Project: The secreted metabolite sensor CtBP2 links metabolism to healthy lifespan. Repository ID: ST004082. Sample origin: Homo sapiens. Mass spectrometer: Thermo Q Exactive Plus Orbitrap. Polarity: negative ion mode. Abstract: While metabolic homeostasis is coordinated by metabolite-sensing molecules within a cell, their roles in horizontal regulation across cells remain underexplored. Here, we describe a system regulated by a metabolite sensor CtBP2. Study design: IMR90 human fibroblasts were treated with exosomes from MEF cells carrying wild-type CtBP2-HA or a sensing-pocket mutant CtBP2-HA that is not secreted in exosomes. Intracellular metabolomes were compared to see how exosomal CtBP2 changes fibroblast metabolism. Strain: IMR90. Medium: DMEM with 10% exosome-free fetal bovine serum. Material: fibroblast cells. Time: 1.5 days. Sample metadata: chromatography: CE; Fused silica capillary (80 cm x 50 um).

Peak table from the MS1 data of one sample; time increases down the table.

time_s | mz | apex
361 | 274.141 | 1.8e4
361 | 76.970 | 1.6e4
362 | 88.988 | 5.9e4
362 | 176.936 | 2.5e4
362 | 372.117 | 5.0e3
362 | 108.996 | 3.5e4
362 | 75.562 | 1.7e4
362 | 216.099 | 7.0e3
363 | 492.194 | 6.6e3
363 | 302.147 | 4.8e3
363 | 76.970 | 1.8e4
363 | 260.125 | 6.5e3
364 | 567.702 | 9.1e3
364 | 447.209 | 6.5e3
365 | 108.996 | 3.3e4
365 | 560.693 | 6.3e3
365 | 207.044 | 1.1e4
365 | 529.171 | 6.0e3
365 | 418.183 | 4.9e3
365 | 288.131 | 4.8e3
365 | 305.021 | 4.8e3
366 | 155.002 | 1.2e4
366 | 243.171 | 1.1e4
366 | 258.146 | 9.6e3
366 | 433.193 | 5.5e3
367 | 88.988 | 4.6e4
367 | 515.170 | 6.3e3
368 | 76.970 | 1.6e4
368 | 635.679 | 5.9e3
368 | 586.854 | 1.7e4
369 | 241.093 | 7.2e3
369 | 98.974 | 7.0e3
369 | 279.048 | 6.9e3
370 | 194.946 | 2.1e5
370 | 292.923 | 1.1e5
370 | 229.156 | 2.0e4
370 | 75.562 | 1.8e4
370 | 176.936 | 3.5e4
370 | 488.877 | 2.7e4
370 | 485.282 | 2.5e4
370 | 610.799 | 2.4e4
370 | 201.124 | 1.1e4
370 | 244.130 | 1.1e4
370 | 158.925 | 9.4e3
370 | 479.197 | 8.2e3
370 | 487.665 | 6.6e3
370 | 421.157 | 5.1e3
370 | 405.162 | 5.0e3
371 | 174.947 | 4.1e4
371 | 76.970 | 1.6e4
371 | 404.167 | 5.1e3
371 | 390.900 | 5.4e4
372 | 405.091 | 7.1e3
372 | 370.234 | 5.1e3
372 | 555.993 | 4.9e3
372 | 487.100 | 2.0e4
372 | 307.114 | 1.4e4
372 | 683.053 | 8.6e3
372 | 439.156 | 4.9e3
373 | 547.120 | 1.6e4
373 | 585.076 | 1.3e4
373 | 145.062 | 1.2e4
373 | 231.135 | 7.0e3
373 | 247.112 | 6.8e3
374 | 445.157 | 6.8e3
375 | 217.119 | 7.3e4
375 | 76.970 | 1.7e4
375 | 187.109 | 1.4e4
375 | 315.096 | 9.4e3
376 | 387.117 | 9.5e4
376 | 485.094 | 1.3e4
376 | 583.071 | 1.2e4
377 | 448.113 | 1.1e4
377 | 173.093 | 9.5e3
377 | 75.562 | 1.8e4
377 | 315.254 | 6.7e3
377 | 96.960 | 5.9e3
378 | 176.936 | 2.7e4
379 | 203.104 | 5.6e3
379 | 376.101 | 3.2e4
379 | 425.138 | 1.1e4
379 | 474.078 | 7.7e3
380 | 76.970 | 2.0e4
380 | 154.947 | 5.6e3
380 | 445.053 | 2.6e5
380 | 543.029 | 4.5e4
380 | 641.006 | 2.2e4
380 | 738.983 | 1.4e4
380 | 836.962 | 7.3e3
381 | 299.259 | 1.0e4
382 | 308.125 | 6.6e3
382 | 418.102 | 5.3e3
383 | 108.996 | 3.6e4
383 | 429.058 | 1.0e4
383 | 135.045 | 9.9e3
383 | 445.126 | 6.5e3
384 | 297.243 | 1.1e4
384 | 295.228 | 7.1e3
385 | 342.119 | 5.7e3
385 | 383.113 | 5.1e3
386 | 94.981 | 4.3e4
386 | 176.936 | 3.0e4
386 | 181.072 | 1.7e4
386 | 76.970 | 1.5e4
386 | 155.002 | 1.3e4
386 | 412.882 | 6.7e3
386 | 108.996 | 3.5e4
386 | 131.046 | 2.8e4
386 | 229.023 | 6.9e3
387 | 254.913 | 6.8e3
387 | 277.155 | 1.1e4
388 | 271.228 | 6.0e3
388 | 286.060 | 8.1e3
388 | 386.237 | 5.0e3
389 | 335.075 | 1.4e4
389 | 378.134 | 7.4e3
389 | 273.120 | 7.0e3
389 | 98.974 | 6.6e3
390 | 326.124 | 6.0e3
390 | 94.981 | 4.7e4
390 | 176.936 | 3.2e4
390 | 216.928 | 8.4e3
390 | 314.905 | 6.1e3
391 | 108.996 | 3.8e4
391 | 626.990 | 1.1e4
391 | 724.966 | 4.7e3
391 | 333.059 | 2.3e5
391 | 431.036 | 2.6e4
391 | 529.012 | 1.7e4
392 | 75.562 | 1.8e4
392 | 96.960 | 6.4e3
392 | 475.090 | 5.3e3
393 | 377.113 | 2.7e4
393 | 364.118 | 1.3e4
393 | 265.119 | 6.4e3
393 | 376.118 | 1.2e4
394 | 324.093 | 4.6e4
394 | 76.970 | 1.7e4
394 | 378.097 | 1.4e4
394 | 231.135 | 1.3e4
394 | 422.070 | 1.1e4
394 | 520.047 | 8.3e3
394 | 618.024 | 7.2e3
395 | 307.115 | 8.8e4
395 | 289.165 | 4.1e4
395 | 405.091 | 3.3e4
395 | 601.045 | 1.5e4
395 | 503.068 | 1.5e4
395 | 187.072 | 7.2e3
395 | 181.029 | 6.5e3
395 | 699.021 | 5.5e3
395 | 308.098 | 1.5e5
395 | 406.075 | 4.3e4
395 | 700.005 | 6.6e3
396 | 602.029 | 2.9e4
396 | 504.052 | 2.7e4
396 | 277.181 | 7.9e3
396 | 144.992 | 5.0e3
396 | 343.091 | 5.1e4
396 | 269.212 | 1.1e4
396 | 441.068 | 6.3e3
397 | 390.097 | 2.1e4
397 | 75.562 | 1.6e4
397 | 246.109 | 9.0e3
397 | 76.970 | 1.6e4
397 | 334.879 | 1.6e4
397 | 251.104 | 7.1e3
397 | 362.102 | 6.4e3
397 | 488.074 | 6.1e3
397 | 98.974 | 5.2e3
398 | 96.960 | 6.9e3
398 | 290.088 | 2.3e4
398 | 388.065 | 9.8e3
399 | 257.151 | 1.4e4
399 | 414.845 | 5.8e3
399 | 432.856 | 8.7e3
399 | 371.059 | 6.9e3
400 | 217.119 | 6.7e3
400 | 352.890 | 6.2e3
400 | 221.093 | 4.8e3
400 | 280.104 | 4.6e4
400 | 378.080 | 1.6e4
400 | 155.002 | 1.3e4
400 | 476.057 | 1.1e4
400 | 574.034 | 7.6e3
401 | 293.099 | 1.0e4
401 | 583.046 | 8.3e3
401 | 333.091 | 5.2e3
401 | 289.115 | 9.4e4
401 | 387.092 | 2.9e4
401 | 271.105 | 1.1e4
401 | 485.069 | 9.3e3
401 | 348.087 | 8.6e3
401 | 98.974 | 6.9e3
401 | 261.134 | 4.9e3
402 | 108.996 | 3.8e4
402 | 241.059 | 6.9e4
402 | 75.562 | 1.8e4
402 | 339.036 | 1.3e4
402 | 534.990 | 7.7e3
402 | 437.013 | 6.3e3
402 | 423.161 | 5.4e3
403 | 176.936 | 3.0e4
403 | 325.184 | 1.7e4
403 | 253.217 | 1.1e4
403 | 368.042 | 6.3e3
403 | 242.176 | 2.0e4
403 | 76.970 | 1.8e4
403 | 270.065 | 1.7e4
403 | 232.094 | 7.5e3
404 | 275.125 | 7.0e4
404 | 373.101 | 1.3e4
404 | 311.168 | 4.1e4
404 | 409.145 | 1.3e4
405 | 304.115 | 1.6e5
405 | 320.092 | 5.0e4
405 | 402.092 | 2.5e4
405 | 418.069 | 8.9e3
405 | 598.045 | 8.3e3
405 | 696.022 | 6.3e3
405 | 280.983 | 4.8e3
405 | 500.069 | 9.1e3
405 | 194.988 | 5.8e3
405 | 290.088 | 5.2e3
406 | 108.996 | 4.1e4
406 | 176.936 | 2.8e4
406 | 282.065 | 2.0e4
406 | 380.042 | 1.5e4
406 | 236.903 | 1.2e4
406 | 251.201 | 5.8e3
406 | 478.019 | 4.9e3
406 | 288.120 | 4.2e4
406 | 386.097 | 5.8e3
406 | 364.065 | 4.9e3
407 | 266.088 | 1.2e4
407 | 221.131 | 9.5e3
407 | 556.002 | 1.9e4
407 | 682.040 | 1.3e4
408 | 297.153 | 3.3e4
408 | 176.936 | 2.9e4
408 | 395.129 | 1.0e4
408 | 154.947 | 5.3e3
408 | 510.859 | 5.3e3
409 | 468.991 | 1.3e4
409 | 463.026 | 1.3e4
409 | 561.002 | 1.2e4
409 | 273.038 | 1.2e5
409 | 267.072 | 4.3e4
409 | 365.049 | 1.9e4
409 | 371.015 | 1.7e4
409 | 566.969 | 1.2e4
410 | 249.186 | 5.8e3
410 | 108.996 | 3.3e4
410 | 259.130 | 2.2e4
410 | 512.822 | 2.1e4
410 | 290.099 | 9.7e3
411 | 211.134 | 7.0e3
411 | 94.981 | 4.6e4
411 | 225.186 | 5.5e3
412 | 166.018 | 3.1e4
412 | 328.045 | 8.3e3
412 | 274.104 | 1.7e4
413 | 286.060 | 2.9e5
413 | 384.037 | 3.8e4
413 | 227.201 | 2.8e4
413 | 579.990 | 1.9e4
413 | 482.013 | 1.2e4
413 | 677.967 | 1.1e4
413 | 481.137 | 7.2e3
413 | 775.945 | 4.7e3
413 | 425.080 | 8.8e3
414 | 94.981 | 4.4e4
414 | 75.562 | 1.8e4
414 | 213.186 | 6.6e3
415 | 108.996 | 3.2e4
415 | 671.943 | 9.0e3
415 | 334.054 | 6.4e3
415 | 769.920 | 4.9e3
416 | 174.947 | 3.2e4
416 | 182.059 | 2.2e4
416 | 573.966 | 1.8e4
416 | 236.077 | 1.4e4
416 | 855.010 | 6.8e3
416 | 378.012 | 8.9e4
416 | 475.989 | 4.6e4
416 | 757.032 | 1.7e4
416 | 940.098 | 8.9e3
416 | 241.119 | 6.6e3
416 | 343.020 | 5.9e3
417 | 659.055 | 3.8e4
417 | 842.122 | 2.7e4
417 | 122.985 | 2.3e4
417 | 75.561 | 1.9e4
417 | 358.013 | 6.3e3
417 | 98.974 | 6.0e3
417 | 245.043 | 1.3e5
417 | 252.087 | 9.6e3
417 | 428.109 | 5.2e3
417 | 701.599 | 5.0e3
417 | 793.133 | 4.8e3
418 | 744.143 | 5.3e4
418 | 258.075 | 3.8e4
418 | 829.233 | 3.6e4
418 | 559.089 | 3.3e4
418 | 927.210 | 3.2e4
418 | 278.046 | 2.6e4
418 | 610.191 | 2.5e4
418 | 521.133 | 2.1e4
418 | 1012.300 | 1.4e4
418 | 925.222 | 1.3e4
418 | 731.256 | 9.8e3
418 | 1025.187 | 9.1e3
418 | 539.089 | 7.4e3
418 | 695.155 | 7.2e3
418 | 835.677 | 5.7e3
418 | 425.146 | 2.3e5
418 | 168.043 | 2.1e5
418 | 463.101 | 1.9e5
418 | 244.059 | 1.5e5
418 | 646.167 | 1.0e5
418 | 561.078 | 8.0e4
418 | 182.059 | 7.5e4
418 | 427.125 | 6.4e4
418 | 608.211 | 5.7e4
418 | 461.112 | 4.8e4
418 | 548.190 | 4.3e4
418 | 742.155 | 2.8e4
418 | 644.178 | 2.7e4
418 | 152.012 | 1.7e4
418 | 338.067 | 1.3e4
418 | 95.962 | 1.2e4
418 | 365.124 | 1.2e4
418 | 791.278 | 1.2e4
418 | 793.257 | 1.0e4
418 | 376.023 | 9.2e3
418 | 827.244 | 8.4e3
418 | 737.699 | 6.7e3
418 | 694.161 | 6.6e3
418 | 786.689 | 5.9e3
418 | 80.963 | 5.7e3
418 | 704.199 | 5.6e3
418 | 785.695 | 4.8e3
419 | 280.035 | 3.0e5
419 | 652.611 | 5.6e3
419 | 557.100 | 5.3e3
419 | 199.170 | 1.4e4
420 | 176.936 | 1.6e4
420 | 416.616 | 9.2e3
420 | 256.094 | 6.6e3
420 | 855.010 | 6.3e3
420 | 260.089 | 5.8e3
420 | 401.169 | 2.7e4
420 | 573.965 | 1.5e4
420 | 597.123 | 9.2e3
420 | 671.942 | 7.1e3
420 | 237.113 | 6.3e3
420 | 98.974 | 5.7e3
421 | 199.170 | 1.9e5
421 | 499.146 | 2.1e4
421 | 390.900 | 1.0e4
421 | 247.093 | 8.6e3
421 | 316.080 | 1.4e5
421 | 219.107 | 1.1e5
421 | 292.923 | 3.3e4
421 | 146.082 | 2.4e4
421 | 414.057 | 2.3e4
421 | 535.190 | 2.2e4
421 | 176.936 | 1.9e4
421 | 75.561 | 1.7e4
421 | 783.073 | 1.1e4
421 | 881.051 | 6.8e3
421 | 279.081 | 6.7e3
421 | 839.125 | 6.6e3
421 | 191.067 | 5.5e3
421 | 88.040 | 5.3e3
421 | 175.072 | 4.8e3
422 | 437.214 | 3.4e4
422 | 587.119 | 3.0e4
422 | 685.096 | 1.4e4
422 | 697.983 | 1.2e4
422 | 281.099 | 6.9e3
422 | 555.994 | 6.7e3
423 | 489.142 | 4.0e4
423 | 600.007 | 3.3e4
423 | 525.187 | 8.1e3
423 | 992.180 | 5.9e3
423 | 128.035 | 5.8e3
423 | 309.082 | 5.5e3
423 | 502.030 | 9.2e4
423 | 894.203 | 1.1e4
423 | 655.572 | 5.0e3
424 | 809.114 | 6.6e4
424 | 796.226 | 1.7e4
424 | 426.035 | 8.3e3
424 | 128.035 | 7.4e3
424 | 328.058 | 2.0e4
424 | 306.059 | 1.3e4
424 | 306.131 | 1.2e4
424 | 344.032 | 4.9e3
425 | 210.088 | 9.4e3
